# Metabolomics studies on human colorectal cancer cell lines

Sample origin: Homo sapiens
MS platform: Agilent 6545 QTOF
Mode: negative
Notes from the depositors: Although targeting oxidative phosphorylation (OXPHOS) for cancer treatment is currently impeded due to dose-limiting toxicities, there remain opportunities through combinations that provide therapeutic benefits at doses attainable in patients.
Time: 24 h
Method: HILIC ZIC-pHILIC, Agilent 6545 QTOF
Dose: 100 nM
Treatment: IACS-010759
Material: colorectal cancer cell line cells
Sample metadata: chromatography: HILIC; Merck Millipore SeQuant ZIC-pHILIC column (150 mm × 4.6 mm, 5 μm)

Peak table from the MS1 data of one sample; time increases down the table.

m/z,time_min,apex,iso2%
189.041,12.80,7.2e3,-
311.189,12.80,2.2e3,-
96.979,12.81,3.8e3,-
125.004,12.81,3.6e3,-
324.008,12.81,2.9e3,-
143.071,12.84,2.6e3,-
319.077,12.85,9.5e3,-
187.061,12.85,4.4e3,-
233.039,12.85,3.9e3,-
149.061,12.86,3.6e3,-
100.040,12.86,2.7e3,-
252.015,12.87,4.7e3,-
189.076,12.87,3.4e3,-
444.995,12.87,3.2e3,-
231.006,12.88,3.3e3,-
233.020,12.89,6.6e3,-
322.030,12.90,7.9e3,-
149.047,12.90,6.6e3,-
374.115,12.90,4.4e3,-
293.114,12.90,3.3e3,-
188.035,12.91,7.8e3,-
560.900,12.91,7.7e3,-
174.956,12.93,3.3e3,-
150.040,12.94,4.9e3,-
173.076,12.94,2.5e3,-
127.026,12.94,2.4e3,-
693.971,12.94,2.2e3,-
150.055,12.95,2.5e3,-
247.451,12.95,2.5e3,-
374.138,12.95,2.3e3,-
394.998,12.96,4.2e3,-
189.082,12.96,3.4e3,-
225.082,12.97,3.8e3,-
155.045,12.97,2.6e3,-
418.099,12.98,4.0e3,-
113.060,12.99,9.1e3,-
96.977,12.99,3.6e3,-
391.093,12.99,2.2e3,-
331.025,13.00,2.3e3,-
377.047,13.03,3.8e3,-
494.995,13.03,3.1e3,-
113.074,13.04,4.8e3,-
158.054,13.04,3.3e3,-
429.154,13.04,2.9e3,-
416.112,13.04,2.8e3,-
204.103,13.05,3.6e3,-
225.064,13.06,7.3e3,-
204.086,13.06,6.7e3,-
265.056,13.06,2.9e3,-
241.038,13.07,2.2e3,-
187.097,13.08,2.6e3,-
189.037,13.09,2.7e3,-
120.053,13.12,5.1e3,-
60.019,13.13,2.3e3,-
113.036,13.14,7.7e3,-
344.999,13.14,3.6e3,-
289.092,13.15,2.6e3,-
330.986,13.16,5.8e3,-
435.106,13.16,4.2e3,-
231.106,13.16,2.3e3,-
252.034,13.17,3.0e3,-
544.992,13.18,2.4e3,-
201.076,13.18,2.3e3,-
784.149,13.20,3.6e3,-
366.020,13.22,4.5e3,-
313.952,13.22,2.8e3,-
366.999,13.22,2.1e3,-
231.087,13.23,4.1e3,-
283.078,13.23,3.0e3,-
98.956,13.23,2.2e3,-
353.102,13.24,2.5e3,-
365.998,13.25,8.7e3,-
108.020,13.25,2.3e3,-
344.065,13.25,2.2e3,-
311.189,13.28,2.7e3,-
603.988,13.29,2.6e3,-
193.038,13.31,2.5e3,-
435.105,13.32,3.9e3,-
494.994,13.32,3.0e3,-
345.000,13.33,3.6e3,-
171.012,13.37,3.2e3,-
235.972,13.37,2.6e3,-
170.997,13.39,7.1e3,-
416.112,13.40,3.4e3,-
174.971,13.40,3.0e3,-
247.456,13.41,2.4e3,-
122.968,13.42,6.0e3,-
132.938,13.42,2.8e3,-
320.895,13.42,2.8e3,-
135.045,13.42,2.3e3,-
295.003,13.42,2.1e3,-
166.054,13.43,7.9e3,-
179.035,13.43,5.8e3,-
219.099,13.43,2.8e3,-
325.205,13.43,2.6e3,-
252.034,13.44,2.2e3,-
435.106,13.46,3.6e3,-
115.920,13.48,6.2e3,-
411.089,13.48,2.4e3,-
166.070,13.50,4.4e3,-
292.891,13.51,3.7e3,-
156.945,13.53,2.8e3,-
179.051,13.56,3.3e3,-
544.992,13.56,2.7e3,-
204.105,13.56,2.3e3,-
81.046,13.56,2.2e3,-
115.934,13.57,3.0e3,-
331.001,13.57,2.6e3,-
1005.008,13.57,2.3e3,-
243.062,13.57,2.3e3,-
330.979,13.59,5.5e3,-
444.996,13.59,3.8e3,-
99.045,13.59,3.6e3,-
352.098,13.60,9.0e3,-
180.035,13.60,3.3e3,-
418.098,13.60,2.7e3,-
156.949,13.60,2.4e3,-
60.993,13.61,3.3e3,-
61.003,13.61,2.2e3,-
100.934,13.64,3.1e3,-
313.930,13.65,8.0e3,-
143.035,13.65,4.9e3,-
206.066,13.65,3.2e3,-
416.112,13.66,2.8e3,-
127.948,13.66,2.1e3,-
204.087,13.67,4.9e3,-
394.998,13.67,4.1e3,-
143.049,13.67,2.5e3,-
146.082,13.67,2.5e3,-
189.034,13.68,2.5e3,-
603.987,13.68,2.3e3,-
234.923,13.68,2.2e3,-
292.912,13.69,2.3e3,-
233.924,13.69,2.1e3,-
188.939,13.70,5.8e3,-
560.899,13.74,9.4e3,-
280.903,13.74,2.5e3,-
244.906,13.74,2.4e3,-
154.053,13.74,2.1e3,-
120.053,13.75,5.0e3,-
228.931,13.75,3.3e3,-
526.040,13.75,2.2e3,-
173.081,13.76,2.9e3,-
310.901,13.77,2.5e3,-
331.001,13.78,2.7e3,-
313.951,13.79,3.6e3,-
247.453,13.79,2.6e3,-
325.205,13.79,2.4e3,-
208.934,13.83,2.1e3,-
435.105,13.84,3.0e3,-
326.035,13.85,2.4e3,-
96.980,13.86,4.7e3,-
174.971,13.86,3.3e3,-
331.001,13.87,2.8e3,-
560.899,13.88,9.9e3,-
394.998,13.88,4.5e3,-
235.972,13.88,3.3e3,-
78.967,13.89,2.4e3,-
81.046,13.89,2.2e3,-
122.982,13.92,3.5e3,-
188.955,13.93,2.8e3,-
358.880,13.93,2.3e3,-
189.036,13.94,2.2e3,-
159.066,13.95,8.7e3,-
544.992,13.95,2.6e3,-
331.000,13.96,2.9e3,-
189.032,13.96,2.2e3,-
159.081,13.99,3.8e3,-
105.019,13.99,2.7e3,-
149.045,14.00,7.0e3,-
149.060,14.00,4.2e3,-
231.004,14.02,4.1e3,-
290.036,14.03,4.8e3,-
156.065,14.03,3.2e3,-
294.903,14.03,2.8e3,-
290.057,14.03,2.5e3,-
96.989,14.03,2.5e3,-
255.132,14.05,5.0e3,-
344.999,14.05,3.8e3,-
255.152,14.05,2.9e3,-
326.051,14.05,2.2e3,-
560.900,14.06,9.4e3,-
331.000,14.08,3.3e3,-
204.913,14.09,3.7e3,-
494.993,14.09,3.2e3,-
174.972,14.10,2.5e3,-
603.986,14.10,2.1e3,-
326.031,14.13,2.9e3,-
435.106,14.13,2.3e3,-
281.002,14.14,3.6e3,-
560.900,14.15,9.6e3,-
222.044,14.15,5.5e3,-
222.062,14.15,3.0e3,-
253.116,14.17,3.3e3,-
331.001,14.17,2.6e3,-
235.970,14.19,2.7e3,-
280.903,14.21,2.3e3,-
189.036,14.21,2.2e3,-
418.099,14.22,3.4e3,-
96.989,14.22,2.7e3,-
212.023,14.23,1.0e4,-
233.039,14.23,2.1e3,-
212.041,14.24,5.4e3,-
237.143,14.26,7.3e3,-
154.050,14.26,3.6e3,-
167.071,14.28,5.7e3,-
87.009,14.28,2.7e3,-
177.041,14.29,5.0e3,-
211.061,14.29,4.7e3,-
211.079,14.29,2.9e3,-
175.061,14.30,3.0e3,-
175.074,14.30,2.1e3,-
260.013,14.31,2.8e3,-
116.929,14.31,2.7e3,-
245.004,14.31,2.4e3,-
167.087,14.32,3.1e3,-
189.033,14.33,3.0e3,-
295.002,14.33,2.1e3,-
416.113,14.35,2.5e3,-
444.996,14.36,3.2e3,-
251.120,14.37,7.9e3,-
288.020,14.37,4.6e3,-
162.057,14.38,3.1e3,-
188.955,14.38,2.7e3,-
325.984,14.39,2.2e3,-
205.100,14.40,6.1e3,-
154.046,14.40,3.8e3,-
162.041,14.42,4.6e3,-
154.063,14.42,2.2e3,-
115.072,14.45,7.0e3,-
173.082,14.45,2.6e3,-
96.990,14.46,3.3e3,-
267.050,14.46,3.0e3,-
202.074,14.46,2.4e3,-
154.050,14.47,3.7e3,-
223.170,14.47,3.5e3,-
154.037,14.47,2.9e3,-
199.033,14.47,2.6e3,-
494.995,14.49,2.6e3,-
173.045,14.50,2.3e3,-
120.053,14.51,4.7e3,-
75.020,14.54,2.8e3,-
416.111,14.56,2.1e3,-
154.044,14.57,2.3e3,-
75.009,14.59,5.0e3,-
335.012,14.59,3.8e3,-
444.996,14.61,3.1e3,-
137.049,14.61,2.7e3,-
288.076,14.63,4.0e3,-
394.999,14.64,4.6e3,-
243.062,14.64,2.6e3,-
143.035,14.64,2.1e3,-
435.086,14.65,3.3e3,-
378.097,14.65,2.6e3,-
386.972,14.65,2.6e3,-
494.995,14.65,2.5e3,-
334.992,14.66,8.8e3,-
317.001,14.66,3.6e3,-
290.088,14.66,3.0e3,-
112.023,14.66,2.9e3,-
238.025,14.66,2.8e3,-
239.022,14.68,9.4e3,-
316.981,14.70,7.2e3,-
238.007,14.70,5.0e3,-
137.034,14.70,4.4e3,-
333.995,14.70,3.0e3,-
117.019,14.70,3.0e3,-
326.030,14.70,2.7e3,-
136.047,14.71,7.0e3,-
242.041,14.71,4.4e3,-
308.995,14.72,6.9e3,-
308.012,14.72,3.1e3,-
240.005,14.72,2.2e3,-
309.015,14.73,4.4e3,-
427.084,14.73,2.7e3,-
435.106,14.73,2.4e3,-
242.059,14.74,2.2e3,-
418.101,14.76,3.0e3,-
187.061,14.76,2.4e3,-
85.041,14.77,7.5e3,-
348.005,14.77,2.1e3,-
203.054,14.79,3.1e3,-
174.971,14.80,3.1e3,-
421.078,14.80,3.0e3,-
218.022,14.80,2.7e3,-
405.128,14.80,2.3e3,-
405.103,14.81,4.5e3,-
218.046,14.81,2.4e3,-
416.112,14.82,2.8e3,-
181.006,14.82,2.3e3,-
202.066,14.83,5.7e3,-
572.079,14.83,4.3e3,-
399.095,14.83,3.8e3,-
356.052,14.83,2.8e3,-
560.900,14.84,8.8e3,-
166.014,14.84,5.4e3,-
78.968,14.84,3.2e3,-
305.065,14.84,2.8e3,-
189.034,14.84,2.3e3,-
163.040,14.85,4.3e3,-
494.994,14.85,2.6e3,-
293.176,14.86,3.6e3,-
341.172,14.86,3.0e3,-
384.148,14.86,2.9e3,-
192.031,14.86,2.2e3,-
222.098,14.88,2.8e3,-
418.098,14.88,2.5e3,-
140.071,14.89,3.0e3,-
265.043,14.89,2.5e3,-
305.044,14.90,4.9e3,-
148.040,14.90,2.5e3,-
171.003,14.91,6.0e3,-
166.028,14.91,3.1e3,-
151.061,14.91,3.1e3,-
156.945,14.91,2.7e3,-
189.048,14.91,2.1e3,-
78.959,14.92,4.2e3,-
93.034,14.92,2.2e3,-
444.995,14.93,3.1e3,-
435.106,14.93,2.8e3,-
101.024,14.94,7.7e3,-
191.017,14.94,2.7e3,-
189.032,14.94,2.7e3,-
152.996,14.94,2.5e3,-
73.030,14.94,2.4e3,-
331.000,14.94,2.3e3,-
161.045,14.95,3.9e3,-
101.036,14.97,4.5e3,-
247.048,14.97,2.7e3,-
163.056,14.97,2.7e3,-
348.088,14.97,2.6e3,-
394.998,14.99,4.1e3,-
60.993,14.99,3.8e3,-
71.024,15.00,4.8e3,-
211.001,15.01,5.0e3,-
247.451,15.02,2.5e3,-
544.992,15.02,2.5e3,-
252.063,15.03,2.4e3,-
326.053,15.03,2.3e3,-
71.014,15.06,9.5e3,-
494.993,15.06,2.6e3,-
120.053,15.07,5.0e3,-
355.032,15.07,3.7e3,-
234.922,15.07,2.6e3,-
78.970,15.08,2.4e3,-
235.953,15.09,6.1e3,-
435.106,15.09,3.0e3,-
144.061,15.09,2.4e3,-
235.972,15.10,3.3e3,-
233.038,15.12,2.7e3,-
257.936,15.12,2.2e3,-
190.997,15.12,2.1e3,-
411.089,15.13,3.4e3,-
258.940,15.15,3.5e3,-
116.007,15.16,2.6e3,-
314.929,15.18,2.2e3,-
136.951,15.19,8.7e3,-
311.168,15.19,6.1e3,-
163.024,15.19,3.4e3,-
191.018,15.19,2.1e3,-
156.945,15.20,4.4e3,-
326.031,15.21,3.7e3,-
331.000,15.21,3.0e3,-
194.988,15.21,2.3e3,-
244.906,15.21,2.2e3,-
164.038,15.22,6.3e3,-
155.947,15.22,6.2e3,-
120.053,15.22,4.9e3,-
164.054,15.22,3.8e3,-
188.955,15.22,3.1e3,-
170.997,15.24,6.9e3,-
122.983,15.25,3.6e3,-
315.930,15.25,2.1e3,-
156.947,15.26,4.3e3,-
435.106,15.26,4.0e3,-
418.098,15.26,3.2e3,-
228.931,15.26,3.1e3,-
294.901,15.26,3.1e3,-
416.112,15.26,3.1e3,-
297.152,15.26,2.8e3,-
173.974,15.27,7.3e3,-
214.089,15.27,2.8e3,-
214.072,15.28,4.5e3,-
358.879,15.28,2.4e3,-
137.936,15.28,2.2e3,-
174.957,15.29,1.0e4,-
313.951,15.29,6.0e3,-
188.939,15.30,5.4e3,-
292.911,15.32,4.9e3,-
127.026,15.32,4.1e3,-
394.997,15.32,4.1e3,-
311.189,15.32,3.1e3,-
127.040,15.32,2.4e3,-
138.942,15.33,2.9e3,-
373.083,15.33,2.6e3,-
339.199,15.34,3.3e3,-
233.039,15.34,2.2e3,-
380.861,15.34,2.1e3,-
526.039,15.35,3.0e3,-
325.203,15.35,2.9e3,-
